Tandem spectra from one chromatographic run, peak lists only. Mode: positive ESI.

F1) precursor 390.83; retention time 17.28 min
mz:148.86; relInt:999 / mz:166.66; relInt:599 / mz:260.37; relInt:224 / mz:277.91; relInt:43 / mz:278.67; relInt:809.

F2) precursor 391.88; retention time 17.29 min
mz:112.75; relInt:54 / mz:148.89; relInt:679 / mz:166.66; relInt:305 / mz:259.07; relInt:70 / mz:259.80; relInt:97 / mz:260.45; relInt:364 / mz:278.65; relInt:999.

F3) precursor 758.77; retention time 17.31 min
mz:280.80; relInt:67 / mz:282.43; relInt:86 / mz:284.69; relInt:40 / mz:297.68; relInt:92 / mz:298.49; relInt:999 / mz:299.53; relInt:178 / mz:358.43; relInt:226 / mz:359.32; relInt:72 / mz:414.70; relInt:88 / mz:428.80; relInt:406 / mz:429.72; relInt:73 / mz:502.65; relInt:744 / mz:503.66; relInt:197 / mz:518.61; relInt:55 / mz:740.63; relInt:62.

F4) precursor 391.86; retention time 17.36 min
mz:112.62; relInt:63 / mz:148.88; relInt:746 / mz:166.64; relInt:285 / mz:259.86; relInt:100 / mz:260.48; relInt:500 / mz:278.00; relInt:51 / mz:278.67; relInt:999.

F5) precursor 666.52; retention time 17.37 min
mz:494.63; relInt:714 / mz:521.55; relInt:162 / mz:537.66; relInt:675 / mz:550.58; relInt:999 / mz:561.68; relInt:300 / mz:587.29; relInt:615 / mz:657.80; relInt:99 / mz:666.59; relInt:191.

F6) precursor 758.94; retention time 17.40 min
mz:280.91; relInt:104 / mz:282.22; relInt:92 / mz:298.42; relInt:999 / mz:299.47; relInt:192 / mz:354.85; relInt:52 / mz:358.42; relInt:144 / mz:414.64; relInt:55 / mz:428.79; relInt:422 / mz:429.78; relInt:148 / mz:502.69; relInt:560 / mz:503.69; relInt:271 / mz:740.56; relInt:95.

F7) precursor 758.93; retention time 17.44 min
mz:266.71; relInt:54 / mz:280.88; relInt:117 / mz:282.45; relInt:50 / mz:297.86; relInt:145 / mz:298.56; relInt:999 / mz:299.50; relInt:226 / mz:354.79; relInt:73 / mz:358.45; relInt:127 / mz:359.42; relInt:72 / mz:414.78; relInt:46 / mz:415.80; relInt:41 / mz:428.77; relInt:435 / mz:429.78; relInt:175 / mz:502.69; relInt:795 / mz:503.68; relInt:284 / mz:740.42; relInt:100 / mz:757.21; relInt:63.

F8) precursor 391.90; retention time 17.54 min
mz:112.45; relInt:68 / mz:148.85; relInt:761 / mz:166.61; relInt:271 / mz:260.35; relInt:550 / mz:278.65; relInt:999.

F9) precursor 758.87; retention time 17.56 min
mz:266.80; relInt:72 / mz:280.91; relInt:71 / mz:282.28; relInt:61 / mz:298.46; relInt:999 / mz:299.51; relInt:130 / mz:354.72; relInt:75 / mz:358.51; relInt:166 / mz:414.86; relInt:46 / mz:428.76; relInt:384 / mz:502.69; relInt:925 / mz:503.72; relInt:178 / mz:740.39; relInt:70.

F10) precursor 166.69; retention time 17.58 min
mz:92.81; relInt:28 / mz:106.85; relInt:69 / mz:108.76; relInt:33 / mz:119.85; relInt:96 / mz:133.51; relInt:49 / mz:134.47; relInt:60 / mz:138.86; relInt:28 / mz:148.63; relInt:559 / mz:149.48; relInt:47 / mz:152.54; relInt:30 / mz:166.85; relInt:999.

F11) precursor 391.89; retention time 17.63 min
mz:112.52; relInt:69 / mz:148.86; relInt:825 / mz:166.62; relInt:384 / mz:259.11; relInt:53 / mz:260.33; relInt:477 / mz:278.64; relInt:999.

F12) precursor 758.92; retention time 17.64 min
mz:266.72; relInt:63 / mz:280.87; relInt:132 / mz:282.45; relInt:47 / mz:296.76; relInt:41 / mz:297.71; relInt:107 / mz:298.49; relInt:999 / mz:299.52; relInt:181 / mz:354.83; relInt:56 / mz:358.33; relInt:178 / mz:359.32; relInt:56 / mz:414.72; relInt:60 / mz:428.75; relInt:441 / mz:429.71; relInt:137 / mz:502.73; relInt:786 / mz:503.78; relInt:243 / mz:740.62; relInt:89.

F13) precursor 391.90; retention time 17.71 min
mz:112.54; relInt:60 / mz:148.87; relInt:648 / mz:166.63; relInt:332 / mz:259.25; relInt:68 / mz:260.35; relInt:579 / mz:277.62; relInt:40 / mz:278.63; relInt:999.

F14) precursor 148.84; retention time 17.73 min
mz:72.53; relInt:38 / mz:105.12; relInt:3 / mz:130.71; relInt:18 / mz:131.56; relInt:11 / mz:134.44; relInt:48 / mz:148.80; relInt:999.

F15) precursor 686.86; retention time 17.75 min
mz:354.87; relInt:42 / mz:355.67; relInt:47 / mz:356.78; relInt:78 / mz:358.57; relInt:77 / mz:359.61; relInt:118 / mz:360.64; relInt:131 / mz:372.56; relInt:48 / mz:428.80; relInt:389 / mz:429.82; relInt:447 / mz:430.77; relInt:999 / mz:431.84; relInt:172 / mz:668.63; relInt:60 / mz:685.22; relInt:247.

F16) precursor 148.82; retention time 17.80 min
mz:93.65; relInt:11 / mz:106.93; relInt:9 / mz:116.42; relInt:35 / mz:120.50; relInt:22 / mz:129.42; relInt:25 / mz:130.65; relInt:82 / mz:132.68; relInt:29 / mz:134.35; relInt:23 / mz:148.84; relInt:999.

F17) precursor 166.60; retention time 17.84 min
mz:74.57; relInt:27 / mz:104.67; relInt:38 / mz:106.66; relInt:37 / mz:119.84; relInt:311 / mz:120.97; relInt:42 / mz:122.82; relInt:35 / mz:123.84; relInt:27 / mz:137.80; relInt:51 / mz:138.59; relInt:68 / mz:147.76; relInt:24 / mz:148.74; relInt:261 / mz:149.90; relInt:33 / mz:164.93; relInt:19 / mz:166.84; relInt:999.

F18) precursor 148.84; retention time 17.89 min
mz:72.76; relInt:32 / mz:85.88; relInt:11 / mz:116.66; relInt:16 / mz:118.81; relInt:11 / mz:119.56; relInt:20 / mz:130.74; relInt:82 / mz:132.73; relInt:19 / mz:148.87; relInt:999.

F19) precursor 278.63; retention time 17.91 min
mz:85.07; relInt:65 / mz:114.06; relInt:91 / mz:115.39; relInt:46 / mz:133.61; relInt:51 / mz:148.72; relInt:844 / mz:163.74; relInt:48 / mz:166.65; relInt:561 / mz:169.63; relInt:54 / mz:178.96; relInt:95 / mz:186.68; relInt:69 / mz:187.69; relInt:139 / mz:200.62; relInt:158 / mz:202.64; relInt:103 / mz:204.45; relInt:999 / mz:205.10; relInt:50 / mz:219.85; relInt:68 / mz:224.90; relInt:252 / mz:229.92; relInt:131 / mz:241.52; relInt:52 / mz:242.57; relInt:86 / mz:250.51; relInt:167 / mz:260.58; relInt:638 / mz:276.40; relInt:85 / mz:278.93; relInt:883.

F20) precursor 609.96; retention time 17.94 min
mz:284.56; relInt:63 / mz:298.39; relInt:144 / mz:354.76; relInt:999 / mz:370.58; relInt:121 / mz:372.28; relInt:68 / mz:609.68; relInt:195.

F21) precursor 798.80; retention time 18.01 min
mz:441.94; relInt:237 / mz:463.51; relInt:266 / mz:515.92; relInt:154 / mz:554.75; relInt:265 / mz:590.14; relInt:876 / mz:718.73; relInt:617 / mz:737.84; relInt:999 / mz:743.43; relInt:238.

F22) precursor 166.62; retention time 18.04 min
mz:104.78; relInt:179 / mz:106.65; relInt:74 / mz:108.77; relInt:41 / mz:110.90; relInt:52 / mz:119.76; relInt:263 / mz:120.81; relInt:46 / mz:138.78; relInt:43 / mz:148.73; relInt:921 / mz:149.54; relInt:85 / mz:152.58; relInt:42 / mz:165.08; relInt:149 / mz:166.85; relInt:999.

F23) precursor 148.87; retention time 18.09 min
mz:72.71; relInt:25 / mz:92.49; relInt:13 / mz:116.49; relInt:32 / mz:130.47; relInt:134 / mz:134.44; relInt:24 / mz:148.90; relInt:999.

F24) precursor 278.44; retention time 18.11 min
mz:115.90; relInt:72 / mz:140.25; relInt:246 / mz:148.89; relInt:55 / mz:166.65; relInt:161 / mz:178.03; relInt:65 / mz:194.79; relInt:86 / mz:197.72; relInt:48 / mz:204.34; relInt:999 / mz:204.95; relInt:112 / mz:205.70; relInt:106 / mz:207.44; relInt:201 / mz:218.83; relInt:219 / mz:221.21; relInt:116 / mz:231.12; relInt:69 / mz:231.75; relInt:189 / mz:233.41; relInt:339 / mz:234.46; relInt:89 / mz:242.51; relInt:223 / mz:245.35; relInt:114 / mz:249.79; relInt:225 / mz:250.83; relInt:644 / mz:259.54; relInt:283 / mz:260.64; relInt:744 / mz:263.33; relInt:283.

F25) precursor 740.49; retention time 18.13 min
mz:412.68; relInt:196 / mz:451.41; relInt:318 / mz:514.68; relInt:340 / mz:528.34; relInt:163 / mz:581.00; relInt:244 / mz:581.93; relInt:999 / mz:583.17; relInt:244 / mz:641.36; relInt:193 / mz:674.24; relInt:80 / mz:681.52; relInt:68 / mz:696.97; relInt:158 / mz:723.75; relInt:158 / mz:740.71; relInt:219.

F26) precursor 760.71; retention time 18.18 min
mz:266.86; relInt:118 / mz:268.94; relInt:80 / mz:282.66; relInt:74 / mz:298.48; relInt:998 / mz:299.48; relInt:374 / mz:300.49; relInt:471 / mz:301.53; relInt:48 / mz:356.78; relInt:97 / mz:358.32; relInt:114 / mz:359.32; relInt:97 / mz:360.47; relInt:143 / mz:414.69; relInt:85 / mz:428.82; relInt:262 / mz:429.85; relInt:193 / mz:430.68; relInt:608 / mz:446.89; relInt:44 / mz:502.72; relInt:404 / mz:503.67; relInt:281 / mz:504.65; relInt:999 / mz:741.57; relInt:52 / mz:742.65; relInt:195 / mz:759.08; relInt:89 / mz:760.82; relInt:47.

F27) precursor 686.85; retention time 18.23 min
mz:354.84; relInt:64 / mz:355.77; relInt:44 / mz:356.76; relInt:84 / mz:358.47; relInt:54 / mz:359.59; relInt:105 / mz:360.48; relInt:65 / mz:361.35; relInt:57 / mz:428.85; relInt:404 / mz:429.82; relInt:260 / mz:430.75; relInt:999 / mz:431.86; relInt:151 / mz:446.86; relInt:48 / mz:668.69; relInt:52 / mz:686.98; relInt:50.

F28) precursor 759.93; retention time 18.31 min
mz:266.63; relInt:50 / mz:267.81; relInt:46 / mz:280.94; relInt:151 / mz:281.94; relInt:75 / mz:282.57; relInt:142 / mz:283.67; relInt:48 / mz:284.57; relInt:53 / mz:296.82; relInt:63 / mz:298.47; relInt:999 / mz:299.51; relInt:557 / mz:300.50; relInt:275 / mz:312.23; relInt:52 / mz:313.52; relInt:54 / mz:354.77; relInt:78 / mz:355.80; relInt:88 / mz:356.72; relInt:44 / mz:358.10; relInt:68 / mz:358.74; relInt:208 / mz:359.58; relInt:172 / mz:360.67; relInt:50 / mz:415.66; relInt:52 / mz:428.71; relInt:475 / mz:429.80; relInt:423 / mz:430.82; relInt:185 / mz:502.71; relInt:518 / mz:503.79; relInt:811 / mz:504.81; relInt:315 / mz:741.69; relInt:178 / mz:759.97; relInt:144.

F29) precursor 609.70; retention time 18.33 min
mz:281.16; relInt:42 / mz:284.65; relInt:171 / mz:298.35; relInt:100 / mz:354.74; relInt:999 / mz:370.58; relInt:76 / mz:580.75; relInt:42 / mz:609.69; relInt:105.

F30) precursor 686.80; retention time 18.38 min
mz:354.77; relInt:111 / mz:355.73; relInt:65 / mz:356.79; relInt:95 / mz:358.22; relInt:159 / mz:359.45; relInt:85 / mz:360.55; relInt:109 / mz:428.75; relInt:494 / mz:429.79; relInt:379 / mz:430.74; relInt:999 / mz:431.67; relInt:95 / mz:446.73; relInt:72 / mz:668.65; relInt:72 / mz:685.07; relInt:40.

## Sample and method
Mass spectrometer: LCQ Advantage
Treatment: taurolithocholic acid (TLCA)
Run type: medium control
Data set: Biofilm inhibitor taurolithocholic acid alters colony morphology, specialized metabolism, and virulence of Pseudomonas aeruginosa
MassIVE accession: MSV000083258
